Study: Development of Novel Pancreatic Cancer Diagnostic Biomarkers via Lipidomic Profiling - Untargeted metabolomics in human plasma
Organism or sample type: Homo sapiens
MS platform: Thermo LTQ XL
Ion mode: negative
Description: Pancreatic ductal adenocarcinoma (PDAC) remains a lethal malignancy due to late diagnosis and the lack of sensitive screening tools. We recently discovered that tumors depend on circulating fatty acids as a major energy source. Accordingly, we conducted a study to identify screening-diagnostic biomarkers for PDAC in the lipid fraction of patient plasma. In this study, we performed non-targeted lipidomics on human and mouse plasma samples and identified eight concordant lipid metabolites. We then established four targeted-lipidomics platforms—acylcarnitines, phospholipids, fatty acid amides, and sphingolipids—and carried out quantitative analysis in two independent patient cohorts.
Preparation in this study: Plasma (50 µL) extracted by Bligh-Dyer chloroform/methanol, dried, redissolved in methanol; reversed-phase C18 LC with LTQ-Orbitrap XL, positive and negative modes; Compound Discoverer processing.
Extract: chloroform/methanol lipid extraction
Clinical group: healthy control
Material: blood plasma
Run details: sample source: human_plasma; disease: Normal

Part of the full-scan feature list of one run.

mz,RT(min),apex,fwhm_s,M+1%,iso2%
267.1,2.67,2.2e5,8,-,-
155.0,2.68,4.4e4,8,-,-
175.0,2.80,2.9e5,59,-,-
170.9,2.80,1.7e5,45,-,-
213.0,2.80,1.6e5,116,-,-
238.9,2.80,1.3e5,50,-,-
242.9,2.80,9.8e4,46,-,-
159.0,2.80,7.5e4,35,-,-
265.1,2.81,4.0e5,7,-,-
91.0,2.81,3.1e5,4,-,-
233.2,2.91,2.5e5,8,-,-
155.0,2.93,5.0e4,7,-,-
306.9,2.93,4.8e4,7,-,-
215.2,2.99,7.1e4,8,-,-
250.2,2.99,6.2e4,6,-,-
321.2,3.10,1.9e5,7,-,-
239.1,3.11,1.4e5,8,-,-
91.0,3.16,3.0e5,3,-,-
311.2,3.16,1.7e5,11,-,-
173.1,3.17,6.3e4,28,-,-
391.3,3.30,5.3e6,6,25,3
427.3,3.30,1.1e6,6,23,-
429.3,3.30,3.4e5,6,20,-
459.3,3.30,3.1e5,8,27,-
449.3,3.30,1.9e5,8,-,-
454.3,3.30,9.1e4,3,-,-
325.2,3.36,1.9e5,11,-,-
293.2,3.39,2.3e5,6,-,-
241.2,3.39,1.9e5,6,-,-
105.0,3.39,1.0e5,22,-,-
295.2,3.39,7.4e4,4,-,-
164.9,3.39,5.1e4,7,-,-
250.1,3.42,1.0e6,6,15,-
376.2,3.44,7.3e4,4,-,-
343.2,3.47,1.1e5,14,-,-
113.0,3.54,1.3e6,91,-,-
323.2,3.54,7.7e5,4,-,-
313.1,3.54,3.5e5,4,-,-
249.0,3.54,2.2e5,35,-,-
277.2,3.54,1.6e5,5,-,-
315.1,3.54,1.4e5,4,-,-
238.9,3.54,1.2e5,24,-,-
297.2,3.54,1.1e5,9,-,-
170.9,3.54,9.6e4,23,-,-
242.9,3.54,9.0e4,23,-,-
267.2,3.54,7.5e4,3,-,-
229.2,3.58,4.2e4,4,-,-
319.2,3.58,3.9e4,8,-,-
181.0,3.61,2.8e5,37,-,-
339.2,3.61,2.1e5,10,-,-
316.9,3.61,7.5e4,27,-,-
306.9,3.61,5.4e4,4,-,-
159.0,3.61,4.7e4,6,-,-
243.2,3.68,1.3e5,7,-,-
187.1,3.70,3.9e4,10,-,-
257.2,3.71,7.5e4,42,-,-
512.3,3.72,1.9e5,5,-,-
586.3,3.72,1.7e5,5,30,-
319.2,3.77,4.5e4,3,-,-
473.3,3.82,1.6e6,5,29,5
378.2,3.85,2.4e5,5,-,-
538.3,3.86,3.4e5,6,26,-
269.2,3.87,8.4e4,7,-,-
341.2,3.90,8.8e4,4,-,-
249.1,3.93,1.7e5,4,-,-
612.3,3.95,2.3e5,5,37,-
173.1,3.95,8.1e4,53,-,-
285.2,3.95,7.9e4,32,-,-
588.3,3.98,3.3e5,5,30,-
524.3,3.98,2.3e5,5,27,-
526.3,3.98,7.0e4,4,-,-
500.3,3.99,1.1e5,4,-,-
187.1,3.99,4.0e4,15,-,-
295.2,4.01,1.3e5,5,-,-
564.3,4.02,1.4e6,5,30,6
554.3,4.02,9.3e4,5,-,-
476.3,4.03,1.6e5,4,-,-
632.3,4.03,6.4e4,3,-,-
145.1,4.03,3.6e4,2,-,-
346.2,4.07,1.0e5,4,-,-
379.2,4.10,3.7e5,4,16,-
333.2,4.10,1.0e5,4,-,-
608.3,4.11,8.2e4,9,-,-
369.2,4.11,6.0e4,3,-,-
249.0,4.14,8.5e4,5,-,-
103.0,4.14,6.5e4,7,-,-
145.1,4.15,3.8e4,5,-,-
590.3,4.16,9.9e4,3,-,-
271.2,4.17,8.9e4,40,-,-
566.3,4.17,8.8e4,3,-,-
540.3,4.22,3.6e6,6,27,5
452.3,4.24,1.1e5,5,24,-
480.3,4.24,4.5e4,5,-,-
530.3,4.26,1.2e5,14,-,-
532.3,4.26,3.4e4,6,-,-
339.2,4.28,2.5e5,4,23,-
297.2,4.30,2.5e5,4,20,-
187.1,4.30,3.6e4,4,-,-
566.3,4.31,9.9e5,4,28,5
556.3,4.31,6.0e4,3,-,-
478.3,4.31,5.4e4,3,-,-
634.3,4.31,5.0e4,4,-,-
301.2,4.34,4.0e5,4,20,-
313.3,4.36,8.2e4,8,-,-
271.2,4.38,1.0e6,4,18,-
334.3,4.39,1.0e5,2,-,-
277.2,4.40,1.2e5,4,-,-
436.3,4.42,1.5e5,4,-,-
524.3,4.42,1.3e5,4,-,-
465.3,4.42,8.9e4,8,-,-
187.1,4.45,4.1e4,3,-,-
554.3,4.46,1.4e5,4,-,-
297.2,4.46,9.8e4,5,-,-
495.3,4.46,4.8e4,3,-,-
360.3,4.49,1.1e5,4,-,-
249.0,4.50,1.8e5,11,-,-
103.0,4.50,9.6e4,17,-,-
253.2,4.50,9.3e4,2,-,-
526.3,4.50,8.1e4,4,-,-
316.9,4.50,6.6e4,8,-,-
479.4,4.51,1.1e5,7,-,-
735.6,4.51,6.2e4,7,-,-
327.2,4.54,2.9e6,5,24,2
363.2,4.54,5.7e5,4,22,-
395.2,4.54,2.2e5,5,-,-
365.2,4.54,1.8e5,4,-,-
283.2,4.54,1.7e5,5,-,-
669.6,4.57,5.4e4,3,-,-
659.5,4.58,1.1e5,7,-,-
303.2,4.61,6.2e5,5,21,-
339.2,4.62,8.3e4,2,-,-
285.2,4.62,5.7e4,3,-,-
349.3,4.63,2.0e5,3,-,-
465.3,4.64,1.7e6,3,29,-
181.0,4.64,2.3e5,6,-,-
493.4,4.64,1.9e5,3,-,-
396.2,4.64,1.5e5,3,-,-
359.3,4.64,1.1e5,2,-,-
327.3,4.65,1.7e5,6,-,-
313.3,4.65,1.7e5,6,-,-
445.3,4.65,1.7e5,4,-,-
315.2,4.65,1.2e5,2,-,-
299.3,4.66,2.7e5,4,-,-
341.3,4.66,1.7e5,6,-,-
279.2,4.67,1.7e6,3,19,-
325.2,4.67,1.9e5,4,-,-
363.2,4.69,2.5e5,4,-,-
480.3,4.69,1.8e5,4,-,-
467.4,4.69,7.3e4,2,-,-
568.4,4.70,1.3e6,5,28,-
329.2,4.70,5.2e5,3,22,-
744.4,4.71,9.2e4,3,-,-
91.0,4.75,4.3e4,4,-,-
213.0,4.77,5.9e4,10,-,-
159.1,4.77,3.2e4,4,-,-
173.1,4.78,7.9e4,9,-,-
187.1,4.78,4.0e4,8,-,-
479.3,4.79,6.8e4,6,-,-
169.0,4.79,5.0e4,9,-,-
299.3,4.84,2.2e5,6,-,-
103.0,4.87,7.5e4,9,-,-
464.3,4.88,9.0e4,4,-,-
441.4,4.89,2.3e5,4,-,-
297.2,4.90,1.1e5,4,-,-
255.2,4.91,5.8e5,4,-,-
301.2,4.91,1.3e5,4,-,-
305.2,4.91,1.0e5,3,-,-
313.3,4.92,8.4e4,6,-,-
447.3,4.93,8.1e4,5,-,-
181.0,4.94,2.7e5,14,-,-
327.3,4.94,2.3e5,6,-,-
249.0,4.94,2.3e5,22,-,-
325.3,4.94,1.1e5,4,-,-
316.9,4.94,8.9e4,7,-,-
521.4,4.94,8.0e4,5,-,-
113.0,4.98,1.2e6,14,-,-
493.3,4.98,4.0e5,7,30,-
331.3,4.98,3.7e5,3,-,-
507.3,4.98,1.3e5,5,-,-
409.4,4.98,1.3e5,5,-,-
281.2,5.00,3.5e6,4,19,-
327.3,5.01,6.6e5,4,19,-
425.4,5.01,2.3e5,4,-,-
563.5,5.01,2.2e5,4,-,-
341.3,5.01,2.0e5,12,-,-
317.2,5.01,1.8e5,5,-,-
355.3,5.01,1.8e5,12,-,-
369.3,5.01,1.6e5,12,-,-
297.2,5.01,1.5e5,3,-,-
383.4,5.01,1.0e5,14,-,-
397.4,5.02,4.3e5,4,27,-
393.3,5.05,1.8e5,3,-,-
334.3,5.05,1.3e5,3,-,-
337.2,5.06,6.1e4,2,-,-
173.1,5.09,1.1e5,22,-,-
187.1,5.09,6.5e4,22,-,-
201.1,5.09,5.0e4,21,-,-
159.1,5.09,4.0e4,3,-,-
145.1,5.10,4.1e4,3,-,-
377.3,5.14,1.5e5,6,-,-
346.2,5.15,7.1e5,6,19,-
564.3,5.15,6.9e5,6,36,7
387.3,5.15,8.4e4,4,-,-
103.0,5.15,7.6e4,15,-,-
379.3,5.15,5.0e4,4,-,-
238.9,5.16,3.8e4,13,-,-
828.5,5.16,3.3e4,3,-,-
465.3,5.19,4.6e4,12,-,-
409.3,5.24,7.1e4,4,-,-
411.4,5.25,1.6e5,5,27,-
229.2,5.25,3.4e4,16,-,-
215.2,5.25,2.8e4,11,-,-
157.0,5.25,2.6e4,11,-,-
423.4,5.26,2.7e4,3,-,-
658.5,5.32,6.9e4,5,-,-
818.6,5.35,4.7e4,5,-,-
159.1,5.35,4.6e4,14,-,-
138.0,5.35,2.6e4,6,-,-
145.1,5.36,5.4e4,14,-,-
131.1,5.36,2.8e4,7,-,-
430.4,5.36,2.5e4,3,-,-
250.1,5.37,4.6e4,15,-,-
866.6,5.39,3.4e4,3,-,-
491.3,5.40,1.2e5,4,33,-
411.4,5.45,7.7e4,8,-,-
393.2,5.46,5.4e4,8,-,-
341.3,5.46,3.7e4,7,-,-
567.5,5.46,3.2e4,3,-,-
283.3,5.47,5.4e5,5,19,-
329.3,5.47,1.1e5,5,-,-
367.2,5.49,1.5e5,7,-,-
370.3,5.49,8.4e4,7,-,-
369.3,5.50,7.3e4,15,-,-
397.4,5.50,7.2e4,13,-,-
425.4,5.50,5.8e4,7,-,-
309.3,5.51,1.2e5,4,-,-
299.3,5.51,3.1e4,12,-,-
353.3,5.52,2.5e5,5,21,-
271.2,5.52,3.2e4,8,-,-
187.1,5.56,7.7e4,4,-,-
293.2,5.56,5.9e4,15,-,-
201.1,5.56,5.8e4,6,-,-
159.1,5.56,4.8e4,3,-,-
145.1,5.56,4.4e4,3,-,-
243.2,5.56,4.1e4,9,-,-
215.2,5.56,3.4e4,4,-,-
173.1,5.57,1.3e5,5,-,-
229.2,5.57,4.9e4,6,-,-
257.2,5.57,4.0e4,8,-,-
117.0,5.61,3.2e4,8,-,-
139.0,5.62,5.3e4,15,-,-
885.5,5.64,1.5e5,11,50,-
344.0,5.64,5.7e4,41,-,-
405.3,5.64,3.4e4,4,-,-
115.9,5.64,3.1e4,10,-,-
115.2,5.66,2.7e4,23,-,-
130.9,5.67,3.7e4,16,-,-
100.9,5.67,2.6e4,6,-,-
165.0,5.68,3.8e4,9,-,-
91.0,5.68,3.1e4,22,-,-
213.0,5.72,5.5e4,136,-,-
717.5,5.73,2.8e4,4,-,-
861.5,5.74,3.0e4,9,-,-
169.0,5.84,5.4e4,135,-,-
369.3,5.84,1.9e4,7,-,-
686.5,5.88,2.4e4,3,-,-
187.1,5.89,3.9e4,15,-,-
201.1,5.95,3.1e4,31,-,-
355.3,5.95,2.2e4,5,-,-
243.2,5.95,2.0e4,26,-,-
271.2,5.95,1.9e4,18,-,-
285.2,5.95,1.5e4,8,-,-
187.1,5.96,3.7e4,22,-,-
257.2,5.96,1.9e4,24,-,-
229.2,5.97,2.4e4,30,-,-
381.3,5.99,2.2e4,4,-,-
215.2,5.99,2.1e4,23,-,-
157.0,6.02,2.1e4,19,-,-
159.1,6.06,3.0e4,37,-,-
145.1,6.06,2.9e4,62,-,-
446.4,6.06,2.4e4,8,-,-
130.0,6.06,2.0e4,11,-,-
138.0,6.09,2.1e4,64,-,-
131.1,6.09,1.7e4,11,-,-
249.0,6.10,7.6e4,15,-,-
103.0,6.10,3.5e4,31,-,-
316.9,6.10,2.7e4,17,-,-
729.6,6.13,4.7e4,7,49,-
709.6,6.16,2.1e4,7,-,-
115.2,6.20,1.4e4,11,-,-
719.5,6.21,3.1e5,6,40,9
787.5,6.21,2.3e4,6,-,-
653.6,6.27,7.4e4,6,40,-
111.0,6.33,1.1e4,5,-,-
745.5,6.34,3.5e5,8,45,10
813.5,6.34,1.8e4,6,-,-
735.5,6.34,1.5e4,4,-,-
554.5,6.40,4.2e4,6,41,-
181.0,6.44,7.5e4,17,-,-
157.0,6.44,1.9e4,18,-,-
229.2,6.44,1.4e4,19,-,-
131.1,6.44,1.4e4,22,-,-
215.2,6.44,1.3e4,5,-,-
249.0,6.45,6.1e4,16,-,-
316.9,6.45,1.9e4,12,-,-
103.0,6.49,2.1e4,15,-,-
91.0,6.53,1.3e4,3,-,-
580.5,6.54,4.1e4,6,-,-
733.5,6.56,1.1e5,7,41,-
774.5,6.58,1.6e4,5,-,-
115.2,6.58,1.3e4,16,-,-
215.2,6.64,1.2e4,8,-,-
800.5,6.65,3.4e4,6,45,-
159.1,6.65,2.3e4,23,-,-
744.6,6.65,2.2e4,4,-,-
824.5,6.73,1.6e5,8,49,-
129.0,6.73,2.2e4,10,-,-
103.0,6.74,2.1e4,5,-,-
111.0,6.74,2.0e4,11,-,-
233.2,6.74,1.2e4,56,-,-
251.1,6.74,1.2e4,5,-,-
250.1,6.79,6.9e4,20,-,-
155.0,6.79,3.6e4,23,-,-
145.8,6.79,1.3e4,24,-,-
163.0,6.79,1.1e4,6,-,-
131.1,6.80,9.9e3,8,-,-
239.1,6.83,1.9e4,41,-,-
850.6,6.83,1.5e4,5,-,-
826.6,6.84,2.8e4,13,52,-
91.0,6.88,2.2e4,57,-,-
747.6,6.94,4.3e5,8,44,11
115.2,6.94,1.2e4,7,-,-
737.5,6.94,1.1e4,7,-,-
850.6,7.05,1.2e5,9,57,15
773.6,7.11,4.4e4,7,48,-
776.5,7.13,2.1e4,6,-,-
251.1,7.13,8.6e3,14,-,-
163.0,7.13,8.1e3,5,-,-
582.5,7.18,3.3e4,7,40,-
826.6,7.21,1.6e5,8,51,15
749.6,7.26,1.5e4,4,-,-
852.6,7.27,1.3e4,9,-,-
145.8,7.27,1.0e4,18,-,-
802.6,7.34,2.1e5,14,46,13
127.0,7.36,1.1e4,14,-,-
746.5,7.46,2.6e4,8,47,-
251.1,7.47,1.0e4,14,-,-
828.6,7.51,6.9e4,20,50,-
129.0,7.51,2.4e4,39,-,-
111.0,7.51,1.8e4,34,-,-
239.1,7.51,1.5e4,8,-,-
159.1,7.51,1.2e4,26,-,-
138.0,7.51,1.1e4,3,-,-
187.1,7.52,1.5e4,17,-,-
103.0,7.55,3.1e4,38,-,-
852.6,7.56,3.2e4,8,54,-
810.6,7.56,2.0e4,6,-,-
127.0,7.65,3.3e4,13,-,-
141.0,7.65,2.1e4,5,-,-
722.5,7.66,1.7e5,5,39,-
772.5,7.66,2.2e4,5,-,-
469.3,7.68,4.2e4,12,-,-
496.3,7.68,2.0e4,3,-,-
409.4,7.68,1.8e4,4,-,-
293.2,7.68,1.7e4,4,-,-
115.1,7.71,2.3e4,10,-,-
395.4,7.71,2.0e4,4,-,-
760.5,7.73,2.5e4,4,-,-
748.5,7.74,2.8e5,7,50,12
145.8,7.74,2.4e4,6,-,-
113.0,7.75,1.8e6,8,2,1
103.0,7.76,2.0e4,3,-,-
495.3,7.77,6.9e4,12,-,-
181.0,7.77,5.2e4,9,-,-
157.0,7.77,4.5e4,8,-,-
344.0,7.77,2.8e4,13,-,-
698.5,7.78,9.9e4,6,39,-
130.0,7.78,3.7e4,7,-,-
155.0,7.79,5.6e4,35,-,-
249.0,7.79,2.8e4,7,-,-
786.6,7.79,2.5e4,6,-,-
141.0,7.79,2.3e4,4,-,-
581.5,7.79,2.2e4,4,-,-
139.0,7.79,1.8e4,5,-,-
173.1,7.80,2.9e4,34,-,-
381.4,7.80,2.6e4,4,-,-
724.5,7.80,2.4e4,3,-,-
812.6,7.83,2.7e4,6,-,-
838.6,7.89,1.7e4,6,-,-
239.1,7.89,9.3e3,5,-,-
775.6,7.90,1.4e5,7,47,11
145.8,7.90,9.9e3,19,-,-
778.6,7.95,3.1e4,6,39,-
878.6,7.97,4.0e4,8,51,-
103.0,8.04,2.6e4,22,-,-
748.5,8.04,9.5e3,4,-,-
91.0,8.05,2.2e4,29,-,-
804.6,8.06,1.7e5,11,50,13
129.0,8.06,2.8e4,23,-,-
801.6,8.12,1.2e4,6,-,-
